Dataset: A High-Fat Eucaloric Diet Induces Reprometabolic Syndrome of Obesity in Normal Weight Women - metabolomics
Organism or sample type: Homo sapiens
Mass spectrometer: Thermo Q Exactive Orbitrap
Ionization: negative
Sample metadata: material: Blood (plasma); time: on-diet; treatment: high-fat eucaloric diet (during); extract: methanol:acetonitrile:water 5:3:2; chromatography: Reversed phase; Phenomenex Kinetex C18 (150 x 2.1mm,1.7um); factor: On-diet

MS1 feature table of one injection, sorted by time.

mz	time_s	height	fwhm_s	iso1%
218.068	175	1.2e5	10	-
230.068	175	1.2e5	1	-
256.095	175	1.1e5	8	-
141.066	175	1.1e5	37	-
189.041	175	1.0e5	10	-
258.100	175	9.5e4	8	-
203.068	175	9.3e4	5	-
116.941	175	8.5e4	2	-
786.674	175	7.8e4	2	-
155.045	175	7.8e4	2	-
298.156	175	7.5e4	5	-
303.111	175	7.4e4	3	-
817.580	175	5.8e4	4	-
594.376	175	1.3e5	15	-
83.026	175	1.1e5	6	-
117.931	175	1.0e5	4	-
365.219	175	9.8e4	13	-
94.979	175	8.6e4	4	-
326.188	176	2.3e5	7	-
535.406	176	1.3e5	6	-
551.363	176	1.3e5	10	-
269.249	176	1.2e5	4	-
657.336	176	1.0e5	15	-
116.034	176	9.0e4	3	-
861.551	176	8.7e4	4	-
293.180	176	7.5e4	4	-
76.986	176	7.4e4	5	-
72.008	176	6.8e4	2	-
265.148	176	3.6e5	35	-
323.221	176	3.3e5	3	22
750.545	176	3.0e5	30	-
116.931	176	2.7e5	6	-
329.288	176	2.4e5	14	-
242.176	176	1.6e5	6	-
748.528	176	1.5e5	16	-
700.529	176	1.5e5	10	60
248.080	176	1.5e5	21	-
613.560	176	1.3e5	4	-
87.839	176	1.3e5	13	-
473.364	176	1.1e5	3	-
116.961	176	1.1e5	18	-
124.998	176	9.9e4	2	-
277.184	176	9.7e4	3	-
445.333	176	9.6e4	3	-
451.325	176	9.0e4	5	-
423.349	176	8.8e4	2	-
617.482	176	8.5e4	5	-
201.957	176	8.4e4	4	-
724.529	176	7.1e4	2	-
417.341	176	3.2e5	13	-
337.236	176	3.2e5	4	-
611.330	176	2.8e5	28	53
411.348	176	1.5e5	2	-
185.027	176	8.2e4	4	-
85.173	176	6.4e4	4	-
312.172	177	2.3e5	26	-
194.049	177	1.7e5	14	-
834.530	177	2.2e5	9	-
663.507	177	1.7e5	3	-
353.282	177	1.7e5	2	-
418.344	177	1.5e5	3	-
94.028	177	1.3e5	4	-
309.174	177	9.8e4	7	-
110.023	177	9.4e4	19	-
533.455	178	3.7e5	2	33
215.105	178	3.5e5	12	-
251.105	178	3.2e5	4	-
228.100	178	3.2e5	4	-
254.116	178	3.0e5	4	-
559.471	178	2.9e5	2	46
214.109	178	2.6e5	14	-
374.282	178	2.6e5	1	-
151.061	178	2.3e5	14	-
230.105	178	2.3e5	13	-
768.547	178	2.3e5	16	-
807.603	178	2.3e5	3	70
197.083	178	2.2e5	10	-
151.050	178	2.0e5	17	-
282.111	178	1.8e5	5	-
67.950	178	1.8e5	3	-
226.073	178	1.8e5	4	-
320.271	178	1.7e5	2	-
339.265	178	1.7e5	2	-
222.078	178	1.7e5	4	-
367.297	178	1.6e5	2	-
268.132	178	1.5e5	4	-
495.318	178	1.5e5	4	-
65.059	178	1.4e5	3	-
230.068	178	1.4e5	4	-
178.073	178	1.4e5	10	-
240.089	178	1.4e5	13	-
218.068	178	1.3e5	13	-
743.544	178	1.3e5	23	-
277.096	178	1.3e5	3	-
355.159	178	1.3e5	1	-
320.138	178	1.2e5	6	-
245.116	178	1.2e5	10	-
190.109	178	1.1e5	7	-
106.069	178	1.1e5	12	-
317.251	178	1.0e5	2	-
207.088	178	9.9e4	2	-
101.034	178	9.8e4	2	-
206.076	178	9.6e4	3	-
728.552	178	9.6e4	5	-
159.941	178	9.4e4	5	-
141.029	178	9.3e4	14	-
253.104	178	9.1e4	2	-
294.111	178	8.7e4	2	-
312.255	178	8.1e4	3	-
447.348	178	2.6e5	5	35
886.554	178	2.2e5	12	-
794.572	178	2.2e5	12	-
193.072	178	2.2e5	34	-
443.357	178	1.9e5	3	-
92.032	178	1.7e5	9	-
365.281	178	1.3e5	3	-
117.931	178	1.3e5	7	-
77.013	178	1.0e5	3	-
96.019	178	9.6e4	2	-
94.003	179	3.4e5	4	-
96.008	179	3.3e5	9	-
125.034	179	3.2e5	20	-
140.045	179	3.0e5	17	-
72.992	179	1.9e5	3	-
100.039	179	1.7e5	66	-
84.019	179	1.5e5	15	-
84.021	179	1.4e5	4	-
112.998	179	1.2e5	9	-
106.029	179	1.1e5	4	-
87.839	179	1.1e5	10	-
171.102	179	8.5e4	3	-
256.132	179	7.5e4	4	-
363.252	179	2.7e5	3	-
217.073	179	1.4e5	13	-
134.046	179	1.3e5	20	-
191.093	179	3.1e5	14	-
176.093	179	2.8e5	4	-
400.297	179	2.7e5	2	-
317.226	179	2.6e5	3	-
228.089	179	2.6e5	14	-
341.270	179	2.5e5	3	-
379.297	179	2.4e5	3	-
346.286	179	2.2e5	2	-
255.100	179	2.1e5	14	-
418.308	179	1.6e5	2	-
393.313	179	1.3e5	3	-
68.062	179	1.3e5	2	-
265.121	179	1.1e5	23	-
298.156	179	8.5e4	5	-
94.040	180	3.8e5	14	-
585.488	180	3.4e5	2	-
180.033	180	3.2e5	27	-
148.070	180	2.7e5	14	-
189.089	180	2.2e5	3	-
280.132	180	2.2e5	2	-
249.089	180	1.9e5	5	-
449.364	180	1.9e5	8	-
215.068	180	1.8e5	4	-
120.043	180	1.8e5	4	-
253.084	180	1.6e5	5	-
232.084	180	1.6e5	5	-
179.093	180	1.4e5	3	-
381.174	180	1.4e5	2	-
201.097	180	1.4e5	20	-
162.086	180	1.4e5	4	-
203.104	180	1.3e5	26	-
145.038	180	1.2e5	3	-
246.100	180	1.2e5	12	-
133.014	180	1.1e5	3	-
185.027	180	1.1e5	11	-
154.040	180	1.1e5	6	-
144.019	180	1.1e5	4	-
149.054	180	1.0e5	4	-
160.936	180	9.6e4	12	-
349.236	180	3.7e5	3	-
833.619	180	2.7e5	4	59
521.334	180	1.9e5	3	-
689.521	180	1.4e5	3	-
728.552	180	7.6e4	6	-
135.944	180	3.3e5	30	-
241.084	180	2.3e5	4	-
257.116	180	1.7e5	15	-
307.143	180	1.7e5	4	-
137.939	180	1.2e5	13	-
320.138	180	1.1e5	7	-
152.082	180	1.0e5	12	-
192.088	180	1.0e5	9	-
73.028	182	9.6e4	2	-
362.286	182	2.0e5	13	-
637.560	182	1.9e5	2	-
279.233	182	1.1e5	8	-
509.362	182	8.7e4	4	-
468.289	182	6.7e4	3	-
116.924	182	4.1e5	4	-
296.127	182	1.0e5	7	-
137.054	182	9.5e4	11	-
375.319	182	1.0e5	8	-
521.391	182	8.4e4	8	-
97.328	182	7.0e4	5	-
217.084	183	1.6e5	41	-
